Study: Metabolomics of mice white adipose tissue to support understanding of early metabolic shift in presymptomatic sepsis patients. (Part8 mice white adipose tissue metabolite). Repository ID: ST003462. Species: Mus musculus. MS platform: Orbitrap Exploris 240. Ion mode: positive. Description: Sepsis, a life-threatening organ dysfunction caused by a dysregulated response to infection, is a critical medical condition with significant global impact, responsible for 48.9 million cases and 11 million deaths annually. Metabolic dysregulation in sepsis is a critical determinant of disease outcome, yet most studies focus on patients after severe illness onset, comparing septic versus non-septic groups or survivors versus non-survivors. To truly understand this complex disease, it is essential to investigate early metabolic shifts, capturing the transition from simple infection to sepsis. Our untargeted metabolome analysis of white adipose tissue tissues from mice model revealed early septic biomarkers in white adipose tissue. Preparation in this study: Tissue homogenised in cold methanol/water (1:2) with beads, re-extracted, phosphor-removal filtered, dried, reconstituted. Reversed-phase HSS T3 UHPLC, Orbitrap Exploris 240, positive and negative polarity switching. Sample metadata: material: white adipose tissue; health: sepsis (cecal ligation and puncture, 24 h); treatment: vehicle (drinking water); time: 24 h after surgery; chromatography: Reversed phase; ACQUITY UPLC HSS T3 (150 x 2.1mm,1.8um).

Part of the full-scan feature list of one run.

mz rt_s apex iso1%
602.931 654 7.8e4 -
580.417 654 7.1e4 -
315.253 654 6.8e4 -
441.330 655 2.2e5 69
291.232 655 1.0e5 -
103.050 655 7.6e4 -
111.080 655 7.3e4 -
135.117 655 8.5e4 -
336.311 655 8.2e4 -
601.374 655 7.2e4 -
190.988 656 8.0e4 -
246.178 656 7.2e4 -
678.338 657 5.0e5 -
558.403 657 1.2e5 -
820.599 657 1.2e5 -
491.309 657 1.1e5 -
193.122 657 8.5e4 -
183.138 657 8.4e4 -
481.817 657 8.1e4 -
565.855 657 7.6e4 -
399.358 657 5.0e5 22
540.447 657 4.4e5 40
620.404 657 2.7e5 29
431.777 657 7.1e4 -
536.390 658 1.0e5 -
421.340 658 8.9e4 -
602.429 658 7.6e4 -
287.269 658 7.5e4 -
521.773 658 7.2e4 -
776.572 659 2.0e5 46
397.304 659 1.1e5 -
587.868 659 9.9e4 -
469.295 659 9.3e4 -
313.310 659 6.9e4 -
584.437 659 2.3e5 -
514.377 659 1.1e5 -
507.793 659 8.0e4 -
67.054 659 7.4e4 -
440.268 659 6.8e4 -
529.332 660 8.5e5 71
468.289 660 1.4e5 -
732.547 661 3.5e5 40
223.169 661 1.1e5 -
225.185 661 7.4e4 -
507.319 662 5.9e5 69
688.521 662 4.6e5 36
584.473 662 2.1e5 -
115.039 662 1.4e5 -
470.351 662 8.2e4 -
253.214 663 6.7e5 15
255.232 663 3.8e5 19
237.221 663 1.8e5 -
242.248 663 8.8e4 -
461.363 663 8.1e4 -
664.427 663 1.3e5 -
213.160 663 9.6e4 -
85.101 663 8.4e4 -
644.495 664 6.2e5 33
485.306 664 4.0e5 24
952.578 664 2.2e5 67
255.158 664 8.9e4 -
377.326 664 7.0e4 -
87.084 665 2.1e5 -
496.384 665 1.7e5 -
684.297 665 1.1e5 -
716.516 665 1.1e5 -
544.339 665 8.8e4 -
177.956 665 6.9e4 -
286.274 665 1.1e5 -
281.912 665 7.4e4 -
600.468 666 7.3e5 37
700.264 666 1.3e5 -
125.032 666 8.1e4 -
518.812 666 7.7e4 -
103.050 666 7.1e4 -
683.293 667 6.7e5 -
908.552 667 3.0e5 68
661.312 667 2.9e5 -
496.340 667 1.7e5 -
463.293 667 1.3e5 64
708.457 667 1.3e5 -
452.358 667 1.1e5 -
131.070 667 7.7e4 -
113.132 667 7.0e4 -
150.027 667 1.4e5 -
628.500 667 9.8e4 -
365.303 667 8.5e4 -
213.185 667 7.8e4 -
163.075 667 7.1e4 -
88.022 667 7.1e4 -
864.526 668 3.6e5 70
71.086 668 2.5e5 -
358.368 668 1.8e5 -
469.296 668 9.2e4 -
535.335 668 8.9e4 -
543.842 668 8.6e4 -
97.101 668 7.7e4 -
199.133 668 7.2e4 -
135.117 668 7.2e4 -
471.795 668 6.8e4 -
439.380 668 6.8e4 -
312.363 669 1.9e5 -
429.240 669 1.6e5 -
422.327 669 1.0e5 -
167.034 669 8.7e4 -
752.483 669 7.9e4 -
628.463 670 1.9e5 -
285.298 670 7.7e4 -
617.384 670 7.5e4 -
359.243 670 7.2e4 -
296.899 670 1.0e5 -
352.321 670 1.0e5 -
746.562 670 1.0e5 -
249.206 670 8.1e4 -
199.126 670 7.9e4 -
253.143 670 7.4e4 -
503.799 670 6.8e4 -
820.500 671 4.5e5 50
297.240 671 2.0e5 -
513.322 671 1.1e5 -
306.300 671 8.4e4 -
481.891 671 7.2e4 -
337.272 671 7.1e4 -
565.855 671 7.0e4 -
292.285 672 4.0e5 -
659.287 672 3.1e5 -
407.337 672 1.4e5 -
675.261 672 1.2e5 -
564.359 672 6.9e4 -
637.305 672 2.6e5 49
512.316 672 1.3e5 -
477.301 672 8.4e4 -
243.195 672 8.1e4 -
206.988 672 8.0e4 -
587.868 672 8.0e4 -
363.311 673 6.3e5 17
115.039 673 1.3e5 -
679.341 673 9.2e4 -
267.231 673 8.8e4 -
225.185 673 7.1e4 -
336.311 674 6.9e5 19
776.473 674 4.8e5 52
434.852 674 7.4e4 -
540.411 674 2.0e5 -
341.266 674 1.0e5 -
193.159 674 7.4e4 -
732.447 676 4.1e5 47
309.240 676 1.0e5 -
323.916 676 9.1e4 -
152.969 676 8.4e4 -
624.236 676 7.9e4 -
163.075 676 6.9e4 -
269.248 677 4.0e5 18
556.342 677 1.3e5 -
470.351 677 9.9e4 63
507.793 677 9.0e4 -
595.372 677 8.4e4 -
492.364 677 7.7e4 -
557.348 678 1.1e5 -
287.149 678 7.1e4 -
495.224 678 6.8e4 -
688.421 679 3.2e5 50
280.263 679 2.2e5 -
448.336 679 1.1e5 49
527.435 679 9.2e4 -
601.373 680 1.3e5 -
512.795 680 9.6e4 -
139.075 680 8.0e4 -
253.180 680 7.6e4 -
246.178 680 7.1e4 -
513.321 680 7.0e4 -
644.395 680 2.6e5 54
600.368 680 1.5e5 -
426.325 680 1.4e5 -
143.070 680 8.8e4 -
291.195 680 7.2e4 -
244.227 680 6.9e4 -
349.237 681 1.6e5 -
452.358 681 9.3e4 -
70.073 681 6.8e4 -
790.589 682 1.4e5 40
834.614 682 1.3e5 -
404.312 682 1.1e5 -
521.829 682 8.8e4 -
514.377 683 7.9e4 -
350.327 684 1.5e5 -
572.371 684 9.5e4 -
267.195 684 8.5e4 -
202.144 684 7.7e4 -
103.050 684 7.7e4 -
529.332 684 7.6e4 -
478.368 684 7.4e4 -
289.274 684 2.2e5 -
556.442 684 7.6e4 -
513.322 684 7.0e4 -
746.563 685 2.6e5 51
86.060 686 9.5e4 -
653.407 686 7.2e4 -
469.329 686 9.0e4 -
446.802 686 7.8e4 -
